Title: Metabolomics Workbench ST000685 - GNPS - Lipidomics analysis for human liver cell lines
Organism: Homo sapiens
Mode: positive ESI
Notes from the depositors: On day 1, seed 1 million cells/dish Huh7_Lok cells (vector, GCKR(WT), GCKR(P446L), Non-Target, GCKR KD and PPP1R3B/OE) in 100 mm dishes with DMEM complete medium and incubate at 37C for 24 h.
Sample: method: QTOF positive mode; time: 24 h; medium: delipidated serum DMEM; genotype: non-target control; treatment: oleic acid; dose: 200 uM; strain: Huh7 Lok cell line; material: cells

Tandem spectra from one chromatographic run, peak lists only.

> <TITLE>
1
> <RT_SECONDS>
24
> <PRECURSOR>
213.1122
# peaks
  96.9198 ... 30
  112.8932 ... 15
  114.8904 ... 100

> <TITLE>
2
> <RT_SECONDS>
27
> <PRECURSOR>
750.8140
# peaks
  112.8954 ... 8
  136.9395 ... 13
  218.9424 ... 13
  220.9417 ... 4
  234.9159 ... 12
  236.9136 ... 4
  276.9016 ... 9
  292.8753 ... 66
  300.9467 ... 10
  302.9424 ... 4
  308.8480 ... 10
  316.9205 ... 28
  318.9181 ... 14
  332.8949 ... 7
  374.8766 ... 4
  390.8521 ... 7
  398.9216 ... 7
  400.9212 ... 4
  414.8972 ... 7
  456.8820 ... 16
  472.8546 ... 50
  480.9289 ... 5
  488.8298 ... 14
  489.0894 ... 8
  496.8989 ... 11
  498.8965 ... 12
  554.8599 ... 32
  570.8333 ... 38
  578.9080 ... 4
  586.8023 ... 7
  594.8749 ... 7
  652.8367 ... 41
  653.0166 ... 5
  653.0951 ... 4
  668.8230 ... 4
  750.8163 ... 100

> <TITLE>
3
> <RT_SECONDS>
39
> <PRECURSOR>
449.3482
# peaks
  74.0976 ... 21
  293.1900 ... 1
  376.2591 ... 10
  449.3492 ... 100

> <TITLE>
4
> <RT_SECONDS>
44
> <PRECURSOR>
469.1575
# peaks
  222.9679 ... 3
  259.1144 ... 12
  261.1272 ... 1
  263.1597 ... 1
  319.2292 ... 1
  376.2613 ... 1
  387.0942 ... 1
  408.8644 ... 2
  409.1330 ... 3
  409.1706 ... 18
  409.2884 ... 3
  437.1921 ... 1
  451.3881 ... 1
  467.6503 ... 1
  469.1610 ... 100

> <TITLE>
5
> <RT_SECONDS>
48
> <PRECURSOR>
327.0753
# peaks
  59.0517 ... 1
  77.0408 ... 2
  80.9788 ... 2
  98.9838 ... 17
  117.0754 ... 2
  119.0843 ... 1
  121.0271 ... 6
  121.0996 ... 1
  128.9543 ... 1
  149.0575 ... 7
  151.0751 ... 1
  152.0613 ... 8
  153.0665 ... 3
  153.0867 ... 1
  159.0452 ... 1
  171.0770 ... 1
  174.9917 ... 14
  177.0523 ... 5
  177.0853 ... 2
  185.1446 ... 1
  205.0851 ... 22
  215.0241 ... 7
  215.0392 ... 1
  233.0351 ... 7
  235.2060 ... 1
  250.9995 ... 11
  251.0445 ... 4
  251.0582 ... 4
  267.2002 ... 1
  267.2314 ... 4
  281.1527 ... 2
  285.2443 ... 1
  295.2274 ... 3
  309.1456 ... 2
  310.2360 ... 2
  327.0784 ... 100

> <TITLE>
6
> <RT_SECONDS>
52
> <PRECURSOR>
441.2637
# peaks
  88.1128 ... 3
  105.0319 ... 2
  113.1339 ... 1
  119.0834 ... 3
  160.9927 ... 2
  298.9542 ... 3
  321.1332 ... 1
  380.9574 ... 15
  387.3259 ... 1
  399.0992 ... 3
  441.2589 ... 100

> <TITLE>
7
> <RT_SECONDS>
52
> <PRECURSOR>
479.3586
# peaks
  88.1130 ... 19
  308.1908 ... 1
  358.9618 ... 3
  399.3037 ... 6
  479.3586 ... 100

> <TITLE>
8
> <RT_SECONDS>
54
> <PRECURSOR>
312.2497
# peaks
  88.1103 ... 3
  91.0550 ... 9
  121.1033 ... 2
  133.0675 ... 4
  137.0968 ... 3
  144.0635 ... 25
  149.0238 ... 28
  160.0932 ... 1
  179.1116 ... 2
  183.0967 ... 15
  190.0931 ... 1
  205.0832 ... 2
  210.9263 ... 5
  220.1697 ... 3
  231.2067 ... 3
  234.1517 ... 3
  254.8232 ... 1
  267.1826 ... 1
  267.2146 ... 19
  277.2162 ... 4
  284.1729 ... 3
  294.2095 ... 3
  295.1834 ... 9
  295.2144 ... 13
  295.2344 ... 3
  312.2479 ... 100

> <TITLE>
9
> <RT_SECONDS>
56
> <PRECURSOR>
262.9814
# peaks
  91.0559 ... 2
  98.9748 ... 7
  101.0085 ... 14
  104.9920 ... 52
  132.1372 ... 2
  135.1161 ... 10
  143.0167 ... 4
  143.0378 ... 2
  143.0533 ... 9
  159.1118 ... 4
  245.1837 ... 8
  262.9796 ... 100

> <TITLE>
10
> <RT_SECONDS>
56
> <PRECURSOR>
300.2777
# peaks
  57.0722 ... 2
  57.0816 ... 2
  58.0668 ... 22
  59.0673 ... 1
  127.0802 ... 1
  133.0865 ... 2
  136.9367 ... 1
  139.0754 ... 2
  140.1421 ... 21
  141.1438 ... 1
  153.0865 ... 1
  179.1018 ... 3
  180.9770 ... 2
  186.9997 ... 1
  188.0004 ... 1
  188.9963 ... 1
  209.1489 ... 8
  218.9454 ... 1
  235.1669 ... 8
  240.9065 ... 1
  244.0678 ... 1
  259.1730 ... 1
  261.1789 ... 1
  263.7333 ... 8
  264.2333 ... 1
  265.2157 ... 3
  268.1999 ... 2
  275.1961 ... 3
  283.1748 ... 6
  283.1852 ... 1
  283.2265 ... 1
  283.2560 ... 2
  300.2774 ... 100

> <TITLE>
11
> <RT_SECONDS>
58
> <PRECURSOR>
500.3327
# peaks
  88.1125 ... 44
  95.0824 ... 2
  336.1277 ... 9
  359.2563 ... 7
  441.1203 ... 4
  500.3347 ... 100

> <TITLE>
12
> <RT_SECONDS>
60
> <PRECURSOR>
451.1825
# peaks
  57.0724 ... 1
  119.0812 ... 1
  138.9647 ... 1
  144.9277 ... 1
  212.9404 ... 3
  330.8631 ... 3
  331.1301 ... 7
  337.1171 ... 15
  377.0922 ... 3
  434.1860 ... 2
  451.1854 ... 100

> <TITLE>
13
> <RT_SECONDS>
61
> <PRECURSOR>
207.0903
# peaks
  107.0499 ... 28
  151.0307 ... 100

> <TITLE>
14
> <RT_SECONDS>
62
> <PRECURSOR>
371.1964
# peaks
  59.0624 ... 100
  111.0437 ... 5
  129.0538 ... 12
  241.1827 ... 5
  259.1889 ... 9
  268.2610 ... 30
  315.1347 ... 6
  371.1979 ... 31

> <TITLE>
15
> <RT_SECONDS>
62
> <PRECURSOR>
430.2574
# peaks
  88.1121 ... 100
  159.1154 ... 11
  183.1460 ... 3
  311.2963 ... 10
  313.1473 ... 8
  413.2235 ... 17
  430.2611 ... 14

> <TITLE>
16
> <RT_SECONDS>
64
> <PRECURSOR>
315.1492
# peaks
  69.0775 ... 4
  91.0548 ... 100
  92.0576 ... 66
  93.0615 ... 15
  121.0261 ... 3
  121.1046 ... 3
  122.0308 ... 3
  149.0228 ... 83
  149.0597 ... 10
  150.0257 ... 84
  151.0276 ... 81
  205.0837 ... 13
  206.0885 ... 23
  207.0904 ... 22
  240.0733 ... 5
  241.0732 ... 5
  255.0787 ... 4
  256.9621 ... 9
  297.2417 ... 3
  315.1507 ... 41

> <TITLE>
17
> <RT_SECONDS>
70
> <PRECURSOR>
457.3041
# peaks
  59.0622 ... 43
  299.1592 ... 2
  337.2025 ... 1
  375.1731 ... 1
  399.2499 ... 8
  457.3016 ... 100

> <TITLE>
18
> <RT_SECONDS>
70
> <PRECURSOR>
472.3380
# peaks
  74.0977 ... 42
  88.1105 ... 2
  199.0795 ... 1
  299.1598 ... 5
  399.2511 ... 25
  472.3363 ... 100

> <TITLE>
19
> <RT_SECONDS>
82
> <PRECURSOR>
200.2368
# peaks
  54.9875 ... 6
  71.9531 ... 4
  98.9752 ... 100
  116.9850 ... 5
  140.0007 ... 17
  158.9957 ... 5
  159.0318 ... 9
  200.2357 ... 17

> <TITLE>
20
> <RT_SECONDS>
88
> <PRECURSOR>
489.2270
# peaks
  79.0539 ... 2
  105.0690 ... 45
  119.0483 ... 12
  121.0641 ... 2
  247.0909 ... 2
  249.1107 ... 2
  263.0919 ... 3
  265.1114 ... 2
  267.1398 ... 2
  293.1059 ... 7
  369.1694 ... 7
  383.1455 ... 8
  392.3479 ... 4
  431.3015 ... 2
  447.0085 ... 3
  471.2748 ... 4
  489.2266 ... 100

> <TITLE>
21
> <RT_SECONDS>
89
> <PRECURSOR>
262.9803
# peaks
  101.0080 ... 10
  104.9925 ... 53
  132.1380 ... 6
  135.0779 ... 5
  139.0430 ... 4
  143.0546 ... 5
  147.1160 ... 2
  161.0656 ... 4
  175.1102 ... 3
  179.1062 ... 5
  180.9747 ... 9
  189.1293 ... 5
  202.9627 ... 2
  203.1137 ... 3
  204.9363 ... 3
  217.1272 ... 4
  245.1594 ... 3
  245.2268 ... 2
  262.9815 ... 100

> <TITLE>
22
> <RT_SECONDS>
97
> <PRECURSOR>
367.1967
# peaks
  56.9677 ... 1
  88.1124 ... 18
  89.1153 ... 7
  97.9662 ... 1
  119.0176 ... 1
  121.0316 ... 1
  123.0108 ... 1
  133.0315 ... 1
  145.0336 ... 1
  151.0061 ... 1
  159.0509 ... 1
  165.0218 ... 1
  191.0385 ... 2
  201.1247 ... 1
  203.0427 ... 1
  205.0546 ... 1
  209.0491 ... 1
  237.0820 ... 1
  259.1043 ... 1
  301.1395 ... 1
  311.1321 ... 1
  317.2585 ... 2
  322.3086 ... 2
  335.2632 ... 1
  343.0814 ... 1
  350.2286 ... 3
  367.1939 ... 100

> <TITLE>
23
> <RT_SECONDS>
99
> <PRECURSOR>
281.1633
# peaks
  121.0260 ... 5
  122.0322 ... 3
  149.0225 ... 53
  150.0251 ... 76
  151.0274 ... 100
  206.0892 ... 5
  207.0909 ... 21

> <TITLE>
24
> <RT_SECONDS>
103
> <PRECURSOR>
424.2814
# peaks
  57.0724 ... 3
  89.0616 ... 6
  95.0859 ... 4
  98.9821 ... 4
  109.1001 ... 3
  113.1322 ... 3
  129.1279 ... 5
  133.0844 ... 10
  149.0216 ... 24
  155.0093 ... 37
  239.1486 ... 20
  253.2501 ... 17
  323.2304 ... 5
  406.0321 ... 4
  407.2560 ... 100
  407.3347 ... 64
  424.2771 ... 70

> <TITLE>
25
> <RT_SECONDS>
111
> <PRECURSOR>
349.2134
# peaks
  98.9816 ... 1
  133.1026 ... 1
  149.0233 ... 1
  244.8827 ... 1
  266.9760 ... 1
  272.9767 ... 2
  286.8943 ... 3
  289.2155 ... 1
  314.9253 ... 2
  317.2090 ... 1
  331.2516 ... 3
  331.9580 ... 1
  332.0052 ... 2
  332.2787 ... 1
  349.2104 ... 100

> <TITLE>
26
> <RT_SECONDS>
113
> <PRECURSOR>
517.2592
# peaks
  105.0687 ... 7
  119.0473 ... 3
  119.0850 ... 43
  133.0632 ... 10
  223.1436 ... 2
  235.1481 ... 2
  243.0986 ... 2
  301.1388 ... 2
  307.1319 ... 1
  328.2956 ... 3
  374.9400 ... 3
  383.1871 ... 5
  397.1629 ... 3
  397.1988 ... 5
  456.9502 ... 8
  457.2076 ... 2
  458.2946 ... 5
  475.2152 ... 3
  486.8040 ... 2
  499.3392 ... 3
  517.2589 ... 100

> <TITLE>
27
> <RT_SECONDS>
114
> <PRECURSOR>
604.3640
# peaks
  88.1120 ... 27
  104.1038 ... 1
  441.3182 ... 2
  485.2577 ... 1
  485.2670 ... 2
  541.2498 ... 1
  543.2038 ... 4
  544.3342 ... 2
  544.3619 ... 2
  551.3253 ... 2
  575.2517 ... 1
  604.3636 ... 100

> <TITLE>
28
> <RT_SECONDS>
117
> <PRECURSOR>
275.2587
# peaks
  57.0721 ... 25
  59.0511 ... 10
  71.0878 ... 30
  89.0603 ... 33
  98.9756 ... 4
  107.0756 ... 9
  113.9485 ... 9
  121.0260 ... 39
  130.9782 ... 15
  131.9637 ... 15
  149.0324 ... 33
  149.0597 ... 24
  154.9786 ... 28
  184.0729 ... 9
  191.1024 ... 6
  214.9526 ... 36
  256.9629 ... 35
  275.2602 ... 100

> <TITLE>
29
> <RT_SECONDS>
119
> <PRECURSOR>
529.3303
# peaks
  104.1070 ... 8
  118.9227 ... 1
  124.9988 ... 2
  162.9451 ... 1
  166.0650 ... 1
  180.9675 ... 1
  184.0731 ... 5
  185.0763 ... 4
  301.1417 ... 1
  309.2143 ... 1
  316.9496 ... 2
  327.2886 ... 4
  336.6507 ... 1
  346.9601 ... 1
  366.1852 ... 1
  371.1970 ... 1
  387.1964 ... 1
  433.2747 ... 1
  445.2058 ... 3
  463.2127 ... 4
  489.2291 ... 2
  490.7862 ... 1
  492.2777 ... 3
  492.3462 ... 15
  493.3524 ... 1
  499.7890 ... 5
  500.2930 ... 1
  529.3298 ... 100

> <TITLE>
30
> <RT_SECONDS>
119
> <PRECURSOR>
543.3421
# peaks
  59.0618 ... 20
  104.1114 ... 1
  110.1162 ... 1
  185.0782 ... 1
  210.0874 ... 1
  325.2279 ... 2
  483.2009 ... 5
  541.5695 ... 3
  543.3423 ... 100
